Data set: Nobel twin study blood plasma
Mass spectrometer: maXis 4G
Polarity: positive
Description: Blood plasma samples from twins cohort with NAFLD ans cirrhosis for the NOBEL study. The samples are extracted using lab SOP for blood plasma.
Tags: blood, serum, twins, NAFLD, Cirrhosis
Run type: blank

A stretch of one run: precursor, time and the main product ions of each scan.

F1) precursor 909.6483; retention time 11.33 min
909.6506 100
283.2775 9
409.3298 8
613.3081 8
524.3120 8
391.0226 7
767.7479 7
247.1019 7
355.0699 7
420.9883 6
429.2281 6
466.7013 6
349.3506 6
163.9122 6
279.0043 6
333.1767 6
346.1714 6
358.1573 6
405.3314 6
893.0338 6
217.1627 5
678.5516 5
907.9907 5
433.2574 5
168.9678 5
267.0324 5
728.6458 5
403.9696 5
459.2697 5
462.2467 5
575.3135 5
724.2979 5
752.4216 5
784.7367 5
411.0122 5
740.8341 5

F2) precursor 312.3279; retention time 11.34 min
312.3287 100
125.0990 8
221.0868 8
167.1142 7
242.8529 7
220.8827 7
271.0939 7
168.0445 7
271.1917 7
185.0276 6
256.2634 6
83.0500 5
300.1369 5
149.1316 5
270.2587 4
170.9650 3

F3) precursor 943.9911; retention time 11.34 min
943.9910 100
299.8898 18
477.2348 14
619.2805 13
584.3013 13
409.3358 12
894.4469 12
940.6384 12
794.5146 11
389.7899 11
589.4717 11
205.0193 10
292.9477 10
299.2003 10
428.3184 10
801.4878 10
284.9968 10
714.6819 10
858.6940 10
81.0726 9
137.0583 9
320.1461 9
580.4037 9
663.4074 9
763.6659 9
301.1390 9
489.1935 9
890.1039 9
300.9527 9
903.6421 9
161.0984 8
619.0298 8
872.5704 8
642.1577 8
662.5762 8
799.8290 8

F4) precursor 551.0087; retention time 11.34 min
537.9971 100
537.0008 62
528.4935 51
97.0621 41
538.4989 40
530.4890 38
527.9814 28
117.9600 27
490.0367 25
409.3220 24
314.1014 24
424.9868 23
248.9157 22
535.4893 21
279.0620 20
538.9928 20
139.0016 20
95.0138 19
162.9853 19
204.9592 19
115.9641 19
201.0044 19
442.0041 18
369.2958 18
387.2430 18
425.9893 17
539.4867 17
95.0848 17
119.9552 17
229.9308 17
531.4730 17
183.2161 17
537.0941 17
239.1643 16
284.1525 16
291.9127 16

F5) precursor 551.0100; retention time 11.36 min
536.9974 100
527.9853 96
409.3417 52
537.4998 45
528.4836 38
529.0128 30
344.8495 27
119.9531 26
455.4553 23
185.9499 22
313.2649 21
537.9911 21
81.0676 20
271.2076 20
299.2014 20
264.8795 19
510.9939 19
432.0080 19
295.9359 18
483.8742 18
453.9590 18
162.9052 18
258.7881 18
371.1013 18
370.9783 17
137.0996 17
309.2369 16
375.9893 16
383.0828 16
457.1169 16
505.7041 16
117.9614 16
123.0447 16
205.9862 16
299.9258 16
319.9443 16

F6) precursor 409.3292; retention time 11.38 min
409.3272 100
95.0876 10
229.1930 9
254.1732 9
407.3125 8
261.1837 8
407.0363 8
381.2632 7
123.1060 5
407.1310 5
348.1700 5
167.0748 5
393.3135 4
407.1911 4
135.9720 4
335.1917 4
348.9290 4

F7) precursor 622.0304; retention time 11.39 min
622.0284 100
539.9995 11
274.9350 5
228.9124 5
331.9601 5
619.4819 4
280.1511 4
413.9783 4
618.4843 4
278.1427 4
329.9604 4
245.9365 4
229.9195 4
477.9800 4
191.9550 3
204.9738 3
267.9422 3
455.1014 3
185.9516 3
225.9292 3
550.4160 3
478.0101 2
455.9908 2
393.9702 2
479.6598 2
227.9254 2
455.9614 2
548.4581 2
620.4789 2
269.9340 2
288.0950 2
416.9662 2
558.0266 2
317.1990 2
333.9546 2
549.3930 2

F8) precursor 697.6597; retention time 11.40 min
184.0743 100
360.3278 32
361.3328 7
185.0750 5
86.0960 3
124.9995 3
104.1059 1
683.5500 1

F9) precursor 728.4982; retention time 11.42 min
728.4952 100
306.1693 10
447.3024 8
725.5292 7
143.1346 7
561.4073 7
658.8102 7
541.4808 7
552.3911 6
665.4541 5
351.0250 5
542.4740 5
184.0749 5
281.0613 5
303.1753 5
541.2291 5
261.0659 4
613.4739 4
362.3274 4
592.5435 4
137.0563 4
162.8994 4
273.1865 4
361.1523 4
437.2105 4
560.4003 4
634.9887 4
121.0321 4
342.7780 4
400.7384 4
421.3662 4
606.9329 4
80.9478 4
271.1125 4
276.9198 4
360.3275 4

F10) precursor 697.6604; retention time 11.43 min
184.0737 100
360.3231 13
361.3238 4
125.0002 3
86.0979 3
185.0735 2
184.8864 1
362.3301 1
225.0408 1

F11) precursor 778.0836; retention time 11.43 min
693.9911 100
184.0743 31
736.0387 25
247.1745 15
225.9335 14
504.1078 13
480.0095 12
250.1805 12
244.9389 11
449.9479 11
236.9627 11
299.0569 11
116.9297 10
189.0330 10
754.9009 10
184.9911 10
182.9141 9
694.2280 9
170.0063 9
259.1133 9
618.3502 9
212.9154 9
339.1753 9
432.9291 9
145.9937 8
457.7365 8
135.0834 8
564.9515 8
660.4082 8
737.0414 8
318.9476 8
416.0194 8
315.7928 8
528.8862 8
604.5930 8
206.0958 7

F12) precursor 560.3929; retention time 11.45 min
560.3948 100
310.3116 69
558.3770 34
282.2794 29
309.3252 15
557.4452 14
388.2437 13
558.4412 12
500.3737 12
190.9039 11
448.2607 11
184.8904 10
309.2885 9
281.2967 9
106.0122 7
254.1381 7
319.2318 7
383.2666 7
270.8827 6
171.0469 6
472.7188 6
205.1590 6
208.0683 6
213.0708 6
469.2720 6
390.2615 5
283.2759 5
420.3296 5
277.2149 5
289.2231 5
389.2608 5
413.2379 5
531.2625 5
175.1094 5
181.1244 5
246.2182 5

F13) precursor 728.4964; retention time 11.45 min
728.4939 100
170.0876 10
270.1496 9
90.9761 9
587.5574 9
530.6961 9
337.0796 8
447.3016 8
109.0618 8
139.9676 8
443.1663 7
657.1653 7
690.4946 7
724.5580 7
415.2638 7
188.1037 7
391.1886 7
137.0053 6
646.0836 6
177.0549 6
187.0293 6
551.6373 6
169.1012 6
322.8069 6
541.4630 6
243.1402 6
591.5360 6
685.5364 6
272.0815 6
302.2085 6
377.2751 6
385.1942 6
588.5439 6
601.3233 6
331.2142 5
448.2906 5

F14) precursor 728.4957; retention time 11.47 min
728.4881 100
672.4593 13
289.1044 12
541.4866 12
724.5738 11
243.1369 11
454.9914 10
328.1345 10
387.9610 9
332.2042 9
104.0745 9
447.3052 9
561.4016 9
395.2088 8
641.8649 8
666.4633 8
665.6830 8
234.1165 8
175.1430 8
217.0418 8
277.1675 8
563.4026 8
99.0785 7
651.5137 7
221.9438 7
451.9398 7
542.4999 7
712.7950 7
317.2287 7
664.7968 7
679.3126 7
686.4460 7
724.5353 7
82.9435 7
133.0839 7
190.0208 7

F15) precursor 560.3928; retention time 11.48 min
560.3948 100
557.4427 33
310.3095 15
282.2821 14
558.4415 13
448.2714 10
309.3289 9
558.3818 6
500.3728 5
236.1236 5
327.3409 4
217.1033 4
410.2915 4
475.7314 4
218.1227 4
320.1898 4
388.2401 4
138.0524 3
278.1379 3
115.0789 3
189.1569 3
208.1315 3
254.1341 3
442.7258 3
181.1248 3
405.0660 3
417.9932 3
338.1613 3
496.4241 3
539.7534 3
279.0759 3
353.1972 3
393.3001 3
432.3023 3
184.8861 3
211.1655 3

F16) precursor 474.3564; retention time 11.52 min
474.3557 100
361.1957 27
417.2559 20
249.0670 17
362.2313 14
82.9412 10
223.2098 10
305.1335 10
272.2368 9
242.0718 8
197.8621 8
203.1845 6
237.8891 6
263.7099 6
305.9849 6
361.3079 6
383.9109 6
428.7484 6
433.3156 6
145.1064 5
309.2068 5
415.2957 5
431.7537 5
137.1175 5
184.8853 5
388.9455 5
437.3694 5
149.1335 5
187.9774 5
275.7918 5
324.2130 5
387.1446 5
451.7699 5
122.0059 4
351.2046 4
198.7732 4

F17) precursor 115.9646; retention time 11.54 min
115.9643 100
80.9540 7
107.0560 7
75.0566 6
83.9295 5
111.9579 4

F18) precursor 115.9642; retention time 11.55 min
115.9648 100
102.9445 3

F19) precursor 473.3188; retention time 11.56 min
361.1897 100
305.1304 61
473.3141 59
249.0681 48
417.2535 35
418.2603 16
429.7139 10
418.1640 9
249.0386 9
90.9788 8
362.2352 8
284.8176 8
307.1129 7
465.8569 7
362.1913 7
163.1101 7
391.8437 7
425.7524 7
362.1596 6
384.7406 6
207.0300 6
379.3000 6
189.1650 6
182.8685 6
137.0072 6
268.9492 5
435.3255 5
172.0677 5
402.7480 5
395.1962 5
419.2582 5
441.4065 5
121.0136 5
320.8275 5
302.8936 4
303.8153 4

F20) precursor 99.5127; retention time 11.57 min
97.0103 100
88.0062 77
78.9995 27
83.9974 9
97.0637 9
89.0010 8
79.9957 6
97.0490 6

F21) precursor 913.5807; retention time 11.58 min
259.1721 100
229.9232 76
201.0903 73
299.9266 54
257.1532 52
228.9085 43
321.9341 29
260.1760 26
453.9492 25
215.1413 24
227.9299 24
247.9314 22
250.9124 22
185.9491 20
527.2930 19
341.9318 18
163.1143 17
261.1743 17
790.0063 16
236.9658 15
287.9433 14
567.0427 14
258.1482 13
657.9803 13
789.9536 13
203.1060 12
292.0945 12
220.1785 12
579.3235 12
298.9131 11
402.9342 11
451.9572 11
147.0805 11
185.0312 11
258.9648 11
268.9203 11

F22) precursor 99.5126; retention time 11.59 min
97.0100 100
88.0040 80
93.0020 16
97.9994 9
88.9971 8
93.0558 8

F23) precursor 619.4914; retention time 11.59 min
619.4912 100
540.0044 39
339.2555 29
227.9285 20
331.9480 16
247.9338 14
617.4861 14
477.9977 12
290.9256 11
248.9195 11
476.0031 11
558.0177 10
246.9169 9
289.9472 9
415.9762 9
455.9886 7
555.6663 7
207.9576 6
409.2906 6
186.9610 6
280.2148 6
152.9817 6
200.9784 6
208.9594 6
350.9426 6
539.6537 6
255.8636 5
556.3829 5
248.9801 5
363.2057 5
165.9381 5
219.9777 5
424.7303 5
393.9752 5
587.9620 5
245.9747 5

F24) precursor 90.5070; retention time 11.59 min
88.0049 100
78.9990 30

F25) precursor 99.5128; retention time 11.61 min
97.0096 100
88.0041 45
98.0063 14
90.0035 6
79.9962 5
78.9906 5
88.9942 5
79.0006 5
83.9980 4

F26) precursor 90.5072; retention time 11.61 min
88.0042 100
89.0010 16

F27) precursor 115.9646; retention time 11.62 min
115.9648 100
92.9463 19

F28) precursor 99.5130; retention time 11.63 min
97.0096 100
88.0037 74
98.0033 43
78.9992 40
83.9979 11
89.0040 10

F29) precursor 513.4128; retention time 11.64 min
513.4146 100
510.5042 7
171.0141 6
310.3486 5
285.8256 4
244.8267 4
344.2212 4
245.0282 3
255.2480 3
98.0572 3
268.2694 3
350.7675 3
511.3764 3
237.1550 3
152.9842 3
315.9464 3
342.7665 3
95.0486 3
254.2729 3
510.6600 3
206.8707 3
473.8375 3
341.3248 3
453.7412 3
506.8356 3
157.0821 2
363.7988 2
181.1628 2
272.2831 2
367.7444 2
476.3988 2
92.9455 2
467.7660 2
216.8855 2
475.3912 2
151.1405 1

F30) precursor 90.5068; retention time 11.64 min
88.0051 100
88.5037 91
79.4992 72
78.9994 52

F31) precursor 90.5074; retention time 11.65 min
88.0041 100
88.5000 20

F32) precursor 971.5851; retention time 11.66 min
897.5125 100
898.5073 40
971.5709 27
900.5403 26
869.5135 24
899.5060 21
954.5956 21
927.5973 16
915.5413 15
864.6055 14
459.3145 14
157.0301 13
284.1956 13
191.1053 12
490.7753 12
841.4214 12
727.5543 11
80.9470 11
99.0824 11
274.0704 11
777.3353 11
413.2296 10
540.2744 10
466.2484 10
372.8729 10
702.6122 9
732.2561 9
870.5057 9
295.1165 9
173.1177 9
413.1769 9
546.6263 9
800.5270 9
269.8971 9
536.6647 9
591.2131 9

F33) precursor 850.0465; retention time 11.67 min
807.9992 100
850.0472 23
675.9826 13
809.0135 11
543.9631 7
431.9366 6
563.9656 5
246.9226 5
299.9267 5
432.9296 4
227.9272 4
808.9506 3
444.9062 3
217.0554 3
451.9552 3
765.9708 3
655.9733 2
695.9728 2
341.9254 2
297.0967 2
440.2995 2
339.9426 2
444.9759 2
297.9397 2
335.0400 2
236.8887 2
242.8487 2
317.0723 2
676.9788 2
773.0162 2
320.9202 2
210.9207 2
281.1320 2
284.1658 2
342.9479 2
394.7489 2

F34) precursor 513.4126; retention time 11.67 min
513.4147 100
254.2571 4
255.2537 4
207.1732 3
262.0443 3
122.1105 3
306.8951 3
142.1613 3
196.0374 3
231.0643 3
256.0890 3
178.8631 2
272.2946 2
306.6740 2
510.5178 2
195.8906 2
278.8199 2
344.7682 2
205.7693 2
253.1830 2
331.8239 2
493.3188 2
496.9423 2
455.2974 2
206.9267 2
339.1790 2
383.2498 2
478.9734 2
299.0175 2
465.7352 2
271.2683 2
235.0990 2
360.0741 2
342.7666 2
453.2445 2
489.7763 1

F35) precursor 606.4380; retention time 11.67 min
606.4388 100
276.1628 38
434.2859 28
258.1515 20
435.2976 17
235.1313 16
217.1226 14
364.1820 14
304.1490 12
483.9331 11
134.0681 10
291.2684 10
444.9755 10
604.2957 10
189.0932 10
281.1330 10
173.0283 9
177.0926 9
121.1010 9
189.1275 9
464.5406 9
185.8833 8
160.0752 8
462.1895 8
351.2264 8
604.5986 8
133.1003 8
190.8975 8
325.1660 8
336.2035 8
337.1682 8
324.8098 8
436.0358 8
95.0886 7
437.2927 7
343.3200 7

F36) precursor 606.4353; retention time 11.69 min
606.4415 100
276.1576 45
217.1262 24
189.1249 19
258.1515 19
304.1581 17
173.9918 16
494.3098 15
235.1293 14
382.1326 13
322.1643 13
336.1845 12
149.0912 11
267.0110 10
263.1284 9
313.1021 9
261.8448 9
382.1759 9
195.0893 9
311.2872 9
96.0792 9
171.1147 8
295.1653 8
362.1798 8
587.4627 8
218.1231 8
294.1289 8
377.0006 8
350.3383 8
145.1044 8
176.1070 7
188.1065 7
603.4028 7
207.1402 7
246.1150 7
276.1171 7

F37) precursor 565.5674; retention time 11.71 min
310.3125 100
282.2785 92
565.5736 75
311.3144 31
283.2851 20
309.3289 17
281.2969 16
327.3412 13
299.3061 11
417.1678 7
194.1227 6
389.2333 6
109.1025 6
209.0993 5
211.1777 5
476.6670 5
309.7749 5
328.3267 5
451.3314 5
384.6892 5
79.0530 5
300.3306 5
527.2828 5
563.4350 5
363.8272 4
462.9114 4
406.3035 4
217.0769 4
507.4226 4
545.2603 4
97.0940 4
143.0119 4
431.3607 4
284.9832 4
147.0810 4
352.9771 4

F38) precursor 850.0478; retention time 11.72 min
807.9977 100
809.0053 23
850.0387 21
675.9767 10
245.9380 9
810.0300 5
563.9644 5
583.9715 5
227.9271 5
359.9446 5
543.9631 5
299.9350 5
250.9163 4
244.9292 4
320.9135 3
133.0009 3
249.9004 3
368.9884 3
469.9930 3
175.9896 3
451.9631 3
284.8174 2
435.2316 2
694.0906 2
291.9409 2
155.9792 2
225.9323 2
801.6835 2
313.9441 2
287.9710 2
346.9853 2
421.9913 2
443.2299 2
467.2562 2
807.8801 2
235.0259 2

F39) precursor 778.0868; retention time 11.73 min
693.9908 100
736.0378 35
694.9960 19
778.0756 13
693.9319 12
184.0732 11
157.0887 10
337.9410 9
445.1475 9
246.9266 9
299.9294 9
253.0932 8
300.0608 8
243.9427 7
282.1025 7
462.7003 7
191.9452 7
193.1099 7
298.9178 7
327.1321 7
215.9756 7
449.2571 7
602.4179 7
123.1189 7
737.0378 7
458.3607 7
299.0637 6
319.1171 6
262.1124 6
343.2226 6
439.2383 6
168.0240 6
430.7173 6
536.2805 6
544.8000 6
175.9923 6

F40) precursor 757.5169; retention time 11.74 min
757.5153 100
184.8899 22
618.5631 17
273.1833 16
457.3629 15
414.7686 15
435.2379 15
302.1962 14
579.4440 14
389.2635 14
681.1347 14
339.2563 13
243.0826 12
506.3289 12
537.8373 12
461.1407 12
193.0908 12
217.0644 12
231.0607 12
299.0667 12
261.0733 11
596.2155 11
621.3990 11
671.7106 11
221.1016 10
106.9654 10
123.1165 10
283.0003 10
390.0480 10
167.9349 9
195.0976 9
478.9915 9
617.5165 9
323.0841 9
639.4561 9
755.5455 9
